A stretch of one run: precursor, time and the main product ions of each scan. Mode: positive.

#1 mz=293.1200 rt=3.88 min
89.0594 13
190.0860 26
247.1127 9
247.1460 11
248.0903 14
248.1270 13
249.1224 8
261.1233 45
275.1052 19
275.1410 100

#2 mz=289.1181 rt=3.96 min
217.1044 7
243.1156 4
245.1285 17
271.1077 100
289.1208 98

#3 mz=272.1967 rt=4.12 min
81.0697 5
88.0868 49
101.0596 5
121.1011 12
139.1116 10
157.1224 4
210.1966 10
212.1643 5
226.1915 100
272.1984 65

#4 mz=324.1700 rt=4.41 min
164.0931 59
210.1686 2
246.1129 2
250.1295 4
292.1400 3
324.1661 100

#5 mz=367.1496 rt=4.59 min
138.0662 5
162.1030 4
188.0816 8
278.1487 6
317.1171 5
322.1397 100
331.0927 14
349.1074 8
349.1432 10
349.1797 4

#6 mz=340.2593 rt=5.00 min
96.0805 7
114.0912 12
208.1192 10
209.1648 48
226.1912 10
227.1753 28
250.1293 6
280.1404 4
322.2489 100
340.2616 65

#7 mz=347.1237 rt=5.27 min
138.0551 33
226.0866 46
241.0978 57
268.0975 48
269.0927 49
283.1084 40
287.1033 100
301.1187 91
319.1293 40
329.1160 33

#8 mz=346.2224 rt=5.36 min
60.0442 6
102.0548 100
119.0854 6
120.0656 53
133.1010 7
147.1174 9
263.1636 6
284.2226 7
310.2015 7
328.2126 46

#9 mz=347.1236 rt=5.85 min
166.0498 39
182.0812 34
226.0863 53
241.0971 57
268.0966 42
269.0921 45
287.1027 100
301.1183 77
319.1289 41
347.1273 81

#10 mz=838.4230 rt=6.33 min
246.1125 10
247.1199 8
302.1384 13
326.1388 10
330.1337 11
392.1860 7
410.1512 6
410.1964 100
412.2136 5
428.2070 64

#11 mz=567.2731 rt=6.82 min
122.0708 49
428.1940 25
506.2575 77
524.2672 100

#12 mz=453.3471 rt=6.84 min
100.1120 36
209.1650 90
210.1492 92
226.1915 30
228.1594 10
326.2804 35
336.2281 39
435.3332 46
436.3365 11
453.3438 100

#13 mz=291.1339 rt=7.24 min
138.0914 10
154.0499 17
228.1020 32
242.1049 12
243.1127 13
245.1289 21
246.1124 21
273.1238 23
274.1072 16
291.1318 100

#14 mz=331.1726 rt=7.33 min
175.0865 3
243.1128 2
257.0933 3
257.1298 2
259.1516 8
271.1082 4
273.1672 7
285.1240 6
313.1195 10
331.1724 100

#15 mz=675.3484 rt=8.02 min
176.1070 100
177.1140 16
206.1176 27
216.1017 4
234.1127 13
601.3483 80
602.3514 24
675.3478 46

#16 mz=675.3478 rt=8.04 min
176.1069 100
177.1139 14
206.1174 27
216.1027 5
234.1124 13
601.2739 10
601.3707 79
602.3721 10

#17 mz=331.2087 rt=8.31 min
288.1135 1
331.2092 100

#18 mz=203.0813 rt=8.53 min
131.0854 4
133.0648 4
157.0757 5
159.0915 44
161.0595 4
161.0959 3
175.0865 100
175.1106 3
203.0841 66

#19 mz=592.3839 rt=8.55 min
122.0961 4
140.1068 100
166.1224 14
574.3943 10

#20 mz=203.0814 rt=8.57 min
131.0855 4
133.0647 4
157.0756 4
159.0916 42
161.0597 4
175.0866 100
203.0844 66

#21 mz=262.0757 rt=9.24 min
234.0809 60
235.0839 6
262.0758 100

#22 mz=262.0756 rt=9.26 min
234.0812 59
235.0843 5
262.0762 100

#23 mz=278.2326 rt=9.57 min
204.1130 30
207.2158 21
232.1353 33
235.9569 100
246.1143 32
258.0123 23
260.1324 37
260.1624 51

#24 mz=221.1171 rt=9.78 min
83.0489 17
85.0282 16
137.0961 18
161.0961 100
163.0754 18
165.0547 23
175.1116 26
203.1065 45
215.0490 22
221.1136 83

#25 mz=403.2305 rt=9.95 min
331.1747 40
331.2116 100
403.2362 57

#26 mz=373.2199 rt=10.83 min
217.1047 66
301.1622 38
373.2206 100

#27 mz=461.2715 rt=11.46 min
305.1573 43
331.2095 2
389.2140 34
389.2520 73
461.2750 100

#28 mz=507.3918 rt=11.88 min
60.0807 14
126.0314 100
394.2644 3

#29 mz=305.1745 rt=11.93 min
105.0333 97
111.0803 94
165.0910 47
193.0859 100
227.1431 26
245.1536 42
259.1692 18
269.1540 31
287.1649 39
305.1773 80

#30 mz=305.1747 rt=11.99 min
95.0853 19
105.0334 100
111.0803 39
165.0910 20
193.0858 59
203.1066 16
245.1538 25
247.1319 13
287.1648 32
305.1764 71

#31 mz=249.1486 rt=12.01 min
123.0438 11
137.0598 29
151.0755 21
189.0911 21
189.1275 15
190.0859 13
204.1018 14
207.1390 14
231.1378 35
249.1461 100

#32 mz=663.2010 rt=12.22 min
173.0963 38
473.1540 20
489.1235 7
517.1429 100
518.1501 21
544.1819 9
545.1864 8
587.2029 10
590.1910 22
645.2122 8

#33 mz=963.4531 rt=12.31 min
97.0280 4
127.0391 10
145.0496 4
205.0967 6
249.0861 4
547.3550 4
565.3682 12
583.2435 5
583.2882 14
583.3801 100

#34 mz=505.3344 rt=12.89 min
389.1195 100

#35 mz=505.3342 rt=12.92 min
389.1213 100

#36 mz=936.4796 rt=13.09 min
166.0863 100
167.0903 4
310.1269 7
472.1951 6

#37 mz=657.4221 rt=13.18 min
86.0600 4
141.1023 100
142.1055 5
200.0917 8
229.1949 4
255.2104 3
267.1136 6
272.2375 14
290.2481 16
517.3418 3

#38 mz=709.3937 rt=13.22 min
141.1022 100
142.1059 6
236.0685 11
289.2157 6
306.2424 11
559.4220 10
560.4261 3

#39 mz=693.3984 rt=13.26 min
86.0599 4
141.1023 100
142.1062 4
236.0686 15
255.2108 6
272.2380 12
290.2480 16
543.4285 15
544.4471 4
599.4394 5

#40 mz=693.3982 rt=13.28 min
141.1023 100
142.1062 4
229.1954 4
236.0688 15
255.2108 5
272.2376 15
290.2479 16
543.4440 14
553.3209 4
599.4380 5

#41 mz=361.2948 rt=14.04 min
89.0599 71
107.0861 70
127.0392 53
143.0866 59
159.1176 63
166.0329 66
177.0913 58
269.1548 71
285.0916 100
301.1828 59

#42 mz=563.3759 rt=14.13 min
184.0722 100

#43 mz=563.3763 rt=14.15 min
559.0034 100

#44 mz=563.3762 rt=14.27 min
104.1078 63
184.0742 100

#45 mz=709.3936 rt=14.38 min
141.1024 100
142.1059 7
236.0684 10
289.2156 7
306.2430 12
559.4410 16
560.4446 6
635.4208 3

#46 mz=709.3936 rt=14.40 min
102.0548 3
141.1023 100
142.1059 7
236.0689 10
289.2154 6
306.2430 10
559.4218 16
560.4428 7
635.4194 3

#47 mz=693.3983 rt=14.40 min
141.1024 100
149.1333 4
159.1174 4
236.0686 14
255.2131 5
272.2378 12
290.2484 17
543.4453 31
544.4515 4
553.3218 5

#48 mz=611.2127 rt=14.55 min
258.2704 21
491.2189 17
507.2034 100
533.2003 28
535.2007 55
551.2127 43
565.2269 24
567.2452 39
581.2250 69

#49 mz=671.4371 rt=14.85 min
100.0763 19
141.1028 42
163.1124 11
255.2125 15
267.1145 18
272.2375 100
304.2633 33
499.3171 28
524.2613 19
531.3617 25

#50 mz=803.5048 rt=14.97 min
98.0960 38
248.2008 78
387.2643 66
405.2750 61
495.3222 33
513.3312 100
514.3341 31
531.3425 45
693.4772 43
771.5201 33

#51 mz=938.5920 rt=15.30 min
86.0961 5
185.1647 9
186.1122 9
213.1600 20
214.1187 4
215.1384 6
257.1496 57
284.1963 5
328.1868 100
399.2236 37

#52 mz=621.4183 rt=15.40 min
621.2921 5
621.3414 13
621.4414 100

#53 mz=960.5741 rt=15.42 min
393.2108 34
449.2739 100
450.2776 32
506.2952 79
507.2974 32
562.3771 80
563.3806 32
605.3885 38
633.4219 44
634.4250 25

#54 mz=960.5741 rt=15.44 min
393.2108 39
449.2734 100
450.2876 24
506.3094 70
507.3136 24
562.3768 78
563.3811 39
605.3879 47
633.4213 44
634.4224 23

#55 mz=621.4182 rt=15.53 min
177.0921 92
184.0733 100

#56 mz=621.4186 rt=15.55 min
76.9803 45
107.0860 49
132.1460 45
184.0735 100
281.0385 49
448.8767 47
497.2455 43

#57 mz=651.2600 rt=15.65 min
336.1209 69
337.1243 100
338.1268 70

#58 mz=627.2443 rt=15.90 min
495.2446 21
496.2476 8
526.2224 12
549.2136 13
550.1525 8
550.2214 100
551.2252 33
554.2165 70
555.2361 22
567.2250 19

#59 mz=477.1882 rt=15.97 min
95.0857 3
121.1006 3
199.1446 7
217.1559 3
248.1645 4
268.1552 3
304.2282 4
347.2007 3
361.1046 100
477.1861 80

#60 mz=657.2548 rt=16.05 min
511.2485 67
512.2534 24
525.2299 100
526.2332 23
535.2508 16
536.2585 12
539.2463 88
540.2506 21
570.2679 35
597.2579 22

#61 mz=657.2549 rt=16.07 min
511.2342 70
512.2535 23
525.2296 100
526.2324 23
535.2513 13
539.2460 88
540.2501 25
553.2630 15
570.2668 40
597.2576 28

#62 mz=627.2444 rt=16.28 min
495.2498 10
526.2364 15
549.2314 14
550.1536 10
550.2382 100
551.2424 37
554.2335 73
555.2375 22
567.2435 22
568.2466 9

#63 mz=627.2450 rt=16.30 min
495.2470 11
526.2213 14
549.2136 16
550.1523 8
550.2209 100
551.2411 36
554.2326 74
555.2365 27
567.2424 22
568.2458 9

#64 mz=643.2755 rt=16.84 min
493.2235 15
519.2383 28
523.2354 12
533.2337 17
549.2665 25
565.2629 100
583.2756 20
584.2825 27
593.2604 45
625.2891 31

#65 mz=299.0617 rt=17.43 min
119.0852 69
171.1163 76
197.1317 78
215.1061 84
239.1424 73
253.1593 100
253.1959 89
271.1698 68
281.1906 83
282.1442 90

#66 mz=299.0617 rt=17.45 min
171.1167 81
197.1325 63
239.1446 82
253.1595 90
253.1956 69
271.1123 77
271.2044 80
281.1905 100
282.1445 66
284.1196 79

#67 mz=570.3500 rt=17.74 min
86.0962 13
87.0994 3
104.1068 5
124.9997 11
184.0733 100
185.0769 42
186.0777 24

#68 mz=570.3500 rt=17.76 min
86.0962 13
104.1066 4
124.9996 9
184.0733 100
185.0769 40
186.0778 23

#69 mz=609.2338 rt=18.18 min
184.0734 37
489.2299 35
505.2389 100
506.2440 63
531.2202 29
533.2359 49
549.2336 36
550.2389 29
563.2492 29
565.2650 55

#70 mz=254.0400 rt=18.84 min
131.0730 4
158.0966 26
173.1200 100
174.1234 6
254.0364 71

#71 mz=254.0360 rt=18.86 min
131.0729 4
158.0965 22
173.1199 100
254.0363 69

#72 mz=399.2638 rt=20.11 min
150.0914 80
258.1129 33
262.2166 93
268.1206 31
269.1289 18
343.1168 18
353.2582 20
357.1329 29
371.1497 40
381.2536 100

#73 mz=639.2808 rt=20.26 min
489.2291 44
507.2412 37
515.2455 70
529.2237 91
535.2338 32
545.2596 51
561.2497 100
580.2875 45
589.2650 79
621.2941 37

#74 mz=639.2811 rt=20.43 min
487.2136 20
503.2061 41
515.2451 40
531.2178 23
545.2545 34
561.2496 100
562.2534 33
580.2857 33
589.2639 56
621.2932 33

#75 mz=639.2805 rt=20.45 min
475.2113 18
503.2059 41
515.2454 37
531.2162 24
545.2542 37
561.2493 100
563.2471 18
580.2690 28
589.2634 56
621.2920 27

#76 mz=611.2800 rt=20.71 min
487.2425 39
505.2531 46
517.2497 45
523.2676 24
533.2446 100
551.2730 39
552.2638 66
561.2393 66
579.2672 22
593.2855 59

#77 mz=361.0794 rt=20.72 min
245.7993 32
304.1933 37
343.0743 39
345.1223 32
346.0577 100
359.1352 44

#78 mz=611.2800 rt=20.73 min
487.2393 35
505.2520 44
517.2506 46
523.2678 25
533.2446 100
551.2748 46
552.2807 69
561.2584 65
579.2693 30
593.2874 55

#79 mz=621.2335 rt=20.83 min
445.2430 7
473.2335 21
474.1864 8
474.2411 100
489.2426 21
490.2493 25
499.2127 19
500.2351 24
501.2417 7
534.2444 47

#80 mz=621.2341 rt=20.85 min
473.2311 29
474.2407 100
475.2497 16
489.2261 23
490.2349 29
499.2115 22
500.2188 25
501.2267 9
534.2244 53
535.2275 11

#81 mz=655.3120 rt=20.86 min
531.2377 11
532.2471 7
549.1797 9
549.2490 100
550.2702 8
553.2807 63
581.2020 8
581.2940 78
582.2801 6
591.2614 7

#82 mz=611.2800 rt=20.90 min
487.2418 37
505.2529 15
517.2657 39
523.2661 15
533.2613 100
551.2758 23
552.2825 34
561.2595 63
579.2713 15
593.2872 33

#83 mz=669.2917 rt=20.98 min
451.2498 45
452.2560 33
481.2239 40
495.2390 59
505.2640 28
533.2711 100
537.2969 35
565.2999 83
582.3052 77
591.2835 28

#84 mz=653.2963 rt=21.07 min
489.2296 14
531.2549 11
543.1743 10
543.2562 100
544.2601 12
565.3006 11
575.1954 12
575.2859 94
576.2903 9
603.2835 37

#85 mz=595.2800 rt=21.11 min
461.2285 8
462.2347 12
463.2384 9
507.2434 6
533.2732 5
534.2582 27
535.1597 5
535.1964 10
535.2609 100
567.3064 4

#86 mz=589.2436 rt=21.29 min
484.2278 31
485.2335 79
486.2397 44
502.2355 20
513.2285 100
514.2329 37
529.2234 57
530.2427 24
545.2714 52
546.2590 19

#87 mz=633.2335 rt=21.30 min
470.2101 11
474.2038 9
486.2034 12
487.2127 29
497.1970 67
498.2045 73
501.2278 40
502.2363 48
514.1991 10
546.2257 100

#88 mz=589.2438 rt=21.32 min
484.2243 56
485.2323 88
486.2383 64
512.2321 40
513.2433 100
514.2322 76
529.2397 54
530.2443 43
545.2724 48
546.2759 39

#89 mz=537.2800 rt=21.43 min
435.2542 2
436.2559 5
437.2603 6
448.2202 2
449.2239 5
463.2388 2
465.2923 1
508.2936 4
509.2818 19
537.2761 100

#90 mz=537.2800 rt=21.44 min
435.2554 2
436.2557 4
437.2603 6
448.2191 2
449.2231 4
465.2929 2
508.2440 2
508.2947 4
509.2817 20
537.2761 100

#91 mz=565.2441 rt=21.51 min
452.2203 25
477.2747 18
492.2144 22
493.2668 21
503.2439 100
504.2471 43
521.2543 64
522.2576 27
537.2657 29
538.2690 13

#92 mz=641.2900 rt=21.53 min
423.2454 30
467.2348 57
505.2491 46
509.2819 55
537.2763 91
539.2528 27
553.2730 39
554.2784 100
563.2573 33
581.2849 39

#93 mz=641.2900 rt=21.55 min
423.2455 32
467.2349 46
505.2499 50
509.2819 53
537.2764 84
539.2553 29
553.2737 35
554.2789 100
563.2562 26
581.2839 43

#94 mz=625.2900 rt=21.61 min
505.2538 7
537.2792 10
545.2533 10
546.2563 13
547.1542 6
547.1926 7
547.2603 100
566.2826 7
575.2546 30
607.2994 8

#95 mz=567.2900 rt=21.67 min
462.2341 15
463.2469 19
479.2835 32
507.2788 19
517.2506 24
535.2631 14
538.2635 30
539.3096 39
549.2936 100
552.2825 25

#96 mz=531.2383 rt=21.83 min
443.2232 1
444.2299 3
458.2466 16
459.2517 9
460.2577 2
485.2336 2
487.2508 1
503.2464 4
504.2493 1
531.2388 100

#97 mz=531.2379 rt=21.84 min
443.2238 1
444.2296 2
458.2462 16
459.2516 10
460.2580 2
485.2328 1
487.2483 2
503.2459 3
513.2271 1
531.2383 100

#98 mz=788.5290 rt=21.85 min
86.0961 20
125.0000 10
184.0731 100
185.0768 11
186.0788 5
253.8288 4
417.7053 4
493.9811 4
555.0011 4
728.9221 4

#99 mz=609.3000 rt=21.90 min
461.2277 9
462.2337 12
463.2398 10
547.2896 6
548.2919 26
549.1703 5
549.2112 14
549.2957 100
577.2924 5
581.3242 4

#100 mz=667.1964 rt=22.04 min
494.1524 6
520.0342 6
520.0681 8
520.1311 100
521.1345 19
522.1304 18
552.1743 3
592.1727 5

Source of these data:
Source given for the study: environmental samples
MS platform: Q Exactive
Preparation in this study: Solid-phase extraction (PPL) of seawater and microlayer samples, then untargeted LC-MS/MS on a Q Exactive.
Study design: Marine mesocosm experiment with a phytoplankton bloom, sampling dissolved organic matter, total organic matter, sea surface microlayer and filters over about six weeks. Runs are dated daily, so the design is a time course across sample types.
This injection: material: total organic matter; setting: seaspray mesocosm; extract: solid-phase extraction (PPL)
Project: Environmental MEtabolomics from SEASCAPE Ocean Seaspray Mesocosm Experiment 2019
